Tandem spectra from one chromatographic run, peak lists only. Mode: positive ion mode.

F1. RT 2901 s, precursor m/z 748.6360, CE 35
706.4709,0.38
713.1227,0.26
730.9681,1.00

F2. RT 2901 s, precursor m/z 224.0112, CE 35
182.9513,1.00
193.0632,0.04
200.7880,0.10
207.0973,0.28

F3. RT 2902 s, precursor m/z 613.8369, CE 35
252.9536,0.18
356.4271,0.21
357.2441,0.34
475.0149,0.41
486.7910,0.35
517.0222,0.24
548.0489,0.97
549.9466,0.13
567.7563,0.25
568.9355,0.71
575.6208,1.00
591.3272,0.58
594.2255,0.49
594.8715,0.18
596.1740,0.21

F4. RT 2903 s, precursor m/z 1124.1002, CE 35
314.2534,0.26
892.2209,1.00
1088.0073,0.90
1105.8503,0.86

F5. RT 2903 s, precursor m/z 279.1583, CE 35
94.9790,0.07
112.8871,0.06
143.1133,0.08
148.9411,0.94
167.0386,0.54
168.9169,0.13
197.0898,0.21
201.2066,0.09
203.0830,0.20
208.1652,0.09
221.2629,0.22
233.2011,0.06
238.0740,0.07
243.0718,0.15
251.1841,0.21
261.1492,1.00

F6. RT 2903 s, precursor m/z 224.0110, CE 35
179.2227,0.04
182.8313,1.00
200.8745,0.11
207.0090,0.26

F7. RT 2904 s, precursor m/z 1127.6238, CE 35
320.0934,0.56
594.9788,0.22
967.2236,0.18
1003.0238,1.00
1109.3889,0.84
1123.1714,0.94

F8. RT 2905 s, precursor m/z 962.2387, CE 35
836.0621,0.85
944.7993,1.00

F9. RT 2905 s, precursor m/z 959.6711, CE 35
392.0538,0.66
825.7701,0.11
873.0945,1.00

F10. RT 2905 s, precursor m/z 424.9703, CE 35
124.1360,0.13
198.1158,0.07
267.3022,0.13
321.9568,0.06
341.3913,0.06
365.3087,0.14
369.2226,0.14
383.2559,0.15
393.4225,0.15
401.7225,0.11
407.3156,1.00
410.0213,0.07
419.3293,0.60

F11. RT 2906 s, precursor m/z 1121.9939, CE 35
533.8593,0.06
545.8196,0.06
555.1915,0.04
597.1827,0.16
654.1875,0.22
658.0294,0.07
766.1600,0.04
778.0531,0.20
790.0154,0.21
858.1123,0.10
877.8928,0.06
889.8193,0.13
969.8877,0.10
990.0132,1.00
990.9971,0.15

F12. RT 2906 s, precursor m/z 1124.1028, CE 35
879.9061,0.40
881.1786,1.00

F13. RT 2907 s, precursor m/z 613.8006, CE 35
435.0300,1.00
525.7084,0.84
554.1215,0.43
554.7864,0.50
575.9779,0.69
576.8095,0.34
595.2741,0.69
598.8203,0.34

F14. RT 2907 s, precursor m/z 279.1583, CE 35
131.0982,0.05
148.9583,1.00
167.0068,0.48
173.0330,0.05
191.1038,0.27
215.0547,0.11
221.1703,0.15
223.0710,0.16
230.1351,0.08
233.1014,0.26
237.2115,0.04
243.1468,0.29
244.1579,0.05
248.2613,0.04
259.1562,0.14
261.2690,0.42
262.1755,0.19

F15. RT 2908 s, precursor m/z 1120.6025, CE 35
778.2212,0.33
990.0472,1.00

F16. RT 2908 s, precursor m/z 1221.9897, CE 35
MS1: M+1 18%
498.6733,0.06
766.2611,0.07
778.0609,0.08
779.3305,0.11
877.9956,0.05
890.2325,0.10
955.9493,0.04
977.7174,0.04
990.1605,1.00
990.9487,0.06
1090.0940,0.97
1091.0236,0.37

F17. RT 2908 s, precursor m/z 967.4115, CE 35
345.8101,0.67
758.9822,1.00
840.8488,0.85
904.8149,0.80
948.5510,0.88
949.5294,0.88

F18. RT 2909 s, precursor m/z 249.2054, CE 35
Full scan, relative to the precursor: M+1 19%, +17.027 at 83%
116.9786,0.07
172.9672,1.00
174.9897,0.11
230.9410,0.09

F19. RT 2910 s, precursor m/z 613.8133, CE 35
266.0043,0.10
343.0406,0.21
355.3713,0.07
382.9852,0.11
421.3203,0.14
425.1371,0.29
495.2878,0.06
510.9569,0.24
539.4116,0.19
540.8082,0.09
544.9815,0.14
549.0725,0.04
567.1340,0.38
569.9272,0.14
577.8710,0.19
591.2551,0.37
595.0682,0.20
596.2375,0.22
599.8282,0.07
605.3726,1.00
609.7240,0.15

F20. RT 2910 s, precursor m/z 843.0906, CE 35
300.8828,1.00
539.1291,0.97
812.6593,0.80
834.2693,0.41

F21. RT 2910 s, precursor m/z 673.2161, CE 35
464.2029,0.22
628.6249,0.23
654.8303,1.00
670.2365,0.08

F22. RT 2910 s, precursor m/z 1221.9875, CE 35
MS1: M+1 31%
486.2326,0.08
637.4918,0.16
757.3066,0.13
878.4670,0.16
879.3080,0.11
891.4674,0.05
978.3416,0.28
990.1051,1.00
1089.9482,0.74
1090.6891,0.14
1091.3171,0.06

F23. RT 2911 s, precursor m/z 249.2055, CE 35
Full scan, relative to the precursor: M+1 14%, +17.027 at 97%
173.0107,1.00
174.9348,0.15
230.8793,0.15

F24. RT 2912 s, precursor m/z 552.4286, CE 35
183.8195,1.00
412.2873,0.75
489.3333,0.22
493.5505,0.31
509.0115,0.59
516.0767,0.33
524.1003,0.38
534.5528,0.72
538.1168,0.19
540.8914,0.70

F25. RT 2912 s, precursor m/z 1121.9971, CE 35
419.6601,0.29
443.0378,0.08
471.2119,0.23
666.1284,0.14
778.1605,1.00
790.2936,0.47
790.9689,0.22
855.7592,0.16
869.8818,0.50
877.8077,0.26
890.0790,0.87
890.9115,0.44
990.1473,0.84
990.9418,0.46
1092.3821,0.50
1100.3086,0.09

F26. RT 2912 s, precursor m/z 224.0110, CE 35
182.9091,1.00
200.8357,0.08
206.0701,0.04
207.2094,0.22

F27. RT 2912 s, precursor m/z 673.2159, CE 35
551.9943,0.33
654.2300,0.23
655.3613,1.00

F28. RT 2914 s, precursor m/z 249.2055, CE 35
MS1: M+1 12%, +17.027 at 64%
116.8556,0.04
172.9972,1.00
174.9381,0.08
231.0420,0.13

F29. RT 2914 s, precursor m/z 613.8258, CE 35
197.1415,0.16
298.0344,0.25
407.3275,0.19
570.5690,0.45
571.4778,0.37
576.7176,0.23
595.3202,0.52
596.9545,1.00
607.8831,0.48

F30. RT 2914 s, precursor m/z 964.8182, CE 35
691.2130,0.15
768.3774,0.19
789.5143,0.24
920.5163,0.21
931.1728,1.00
963.0259,0.22

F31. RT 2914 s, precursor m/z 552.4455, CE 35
404.1249,0.40
489.7577,0.58
511.9622,0.31
515.8302,1.00

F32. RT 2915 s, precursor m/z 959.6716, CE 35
887.3272,1.00

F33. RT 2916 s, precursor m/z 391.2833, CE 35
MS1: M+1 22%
118.9672,0.06
149.1221,1.00
150.0437,0.81
167.1433,0.56
168.0491,0.16
178.9252,0.10
192.9308,0.10
195.7958,0.09
197.1176,0.14
255.9521,0.08
262.0461,0.14
263.3271,0.11
265.0815,0.08
279.1203,0.33
280.0253,0.58
282.9238,0.08
291.1596,0.05
302.8961,0.11
311.0124,0.14
328.7960,0.14
330.7409,0.08
336.1548,0.10
343.0811,0.12
351.0791,0.08
356.9326,0.18
374.0650,0.39
374.9261,0.26
382.6974,0.16

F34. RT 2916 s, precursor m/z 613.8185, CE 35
239.2559,0.07
402.8485,0.15
486.7326,0.09
508.3961,0.30
512.2327,0.16
524.3143,0.09
529.5562,0.05
553.1815,0.13
554.4228,0.16
567.0974,0.46
568.0921,0.45
595.1708,1.00
604.7145,0.33

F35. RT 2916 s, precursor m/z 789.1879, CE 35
740.5912,0.79
742.5616,1.00
743.2994,0.83

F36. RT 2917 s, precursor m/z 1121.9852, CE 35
666.2466,0.10
766.6399,0.06
777.8985,0.05
779.0275,0.07
789.9294,0.09
858.1406,0.04
877.9867,0.14
890.0914,0.11
891.0076,0.07
990.1030,1.00
991.2321,0.36

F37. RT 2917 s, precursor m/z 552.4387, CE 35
404.1470,0.31
445.2408,0.32
450.0165,0.16
454.0822,1.00
509.5129,0.22
512.0955,0.48
522.1091,0.31
534.5312,0.78

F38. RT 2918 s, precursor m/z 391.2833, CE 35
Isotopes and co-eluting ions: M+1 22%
135.1264,0.13
136.9099,0.05
148.9634,1.00
149.9956,0.88
153.0074,0.04
167.0299,0.53
167.9506,0.27
191.0487,0.09
221.2811,0.08
235.2321,0.05
238.9130,0.09
261.1508,0.19
269.9730,0.06
278.9626,0.10
280.0223,0.17
303.0121,0.05
308.1183,0.04
343.3213,0.05
357.1406,0.05
361.3144,0.11
369.3946,0.12
375.2795,0.06

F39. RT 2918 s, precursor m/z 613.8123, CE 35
313.2424,0.24
421.0331,0.58
454.9188,0.23
476.9560,0.53
481.9889,0.16
495.1486,0.93
497.2191,0.22
511.0173,0.25
522.7850,0.17
570.1962,0.22
576.8951,0.22
590.6518,0.80
596.2556,1.00

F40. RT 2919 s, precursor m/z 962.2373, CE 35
808.3314,0.29
924.5950,0.73
925.9908,1.00
928.6856,0.99
940.2099,0.38

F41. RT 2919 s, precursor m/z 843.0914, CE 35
730.8406,0.96
834.3026,1.00

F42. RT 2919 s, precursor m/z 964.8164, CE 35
917.6438,1.00
946.5706,0.76

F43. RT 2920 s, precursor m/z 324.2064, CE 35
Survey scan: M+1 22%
268.1513,1.00

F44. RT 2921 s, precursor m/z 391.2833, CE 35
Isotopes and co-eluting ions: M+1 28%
136.9872,0.07
139.1792,0.09
148.9908,1.00
149.8622,0.41
166.8737,0.21
167.9818,0.22
171.0877,0.05
178.9535,0.09
261.1417,0.14
261.8867,0.38
278.9635,0.38
279.9045,0.60
325.2649,0.11
343.2029,0.13
347.0065,0.17
351.1392,0.31
357.3547,0.13
374.0854,0.76
375.1357,0.29
377.1400,0.13

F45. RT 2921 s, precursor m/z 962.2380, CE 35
831.6635,0.08
869.8080,0.09
935.8831,0.76
938.6313,0.18
939.6113,1.00
940.2678,0.38
943.9682,0.18
944.8839,0.53
959.9048,0.12

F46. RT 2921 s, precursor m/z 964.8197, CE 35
435.9365,0.22
944.8062,1.00

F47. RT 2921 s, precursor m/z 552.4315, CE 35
323.8826,0.52
424.3486,0.47
464.2739,0.09
478.4026,0.18
495.0891,1.00
507.9146,0.49
509.0936,0.21
527.9816,0.19
534.0964,0.30
534.7675,0.13
537.3367,0.64
544.5161,0.59

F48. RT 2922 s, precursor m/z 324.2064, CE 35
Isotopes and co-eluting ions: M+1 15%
268.2304,1.00

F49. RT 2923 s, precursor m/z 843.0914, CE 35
514.9371,0.14
546.3448,0.55
598.6907,0.21
680.4084,0.26
701.3848,0.29
755.8828,1.00
773.7288,0.43
780.2855,0.60
784.8635,0.38
797.0220,0.17
806.7480,0.13
812.9852,0.49
824.9019,0.53
825.6665,0.95
835.3436,0.21

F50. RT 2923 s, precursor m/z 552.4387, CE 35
205.2343,0.61
338.0353,0.94
410.1973,0.80
415.7286,0.67
461.5499,0.22
469.1221,0.35
481.0974,0.19
511.1169,0.28
527.8469,0.49
533.5704,0.14
534.6829,0.22
536.0014,0.20
543.9736,1.00

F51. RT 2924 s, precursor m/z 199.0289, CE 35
83.0396,0.20
92.9353,0.09
97.0824,0.08
111.0463,0.09
121.1283,0.05
125.1269,0.05
157.9394,1.00
180.8147,0.22

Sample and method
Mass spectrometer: LTQ-FT (Thermo Fisher Scientific)
This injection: a blank or control run
Project: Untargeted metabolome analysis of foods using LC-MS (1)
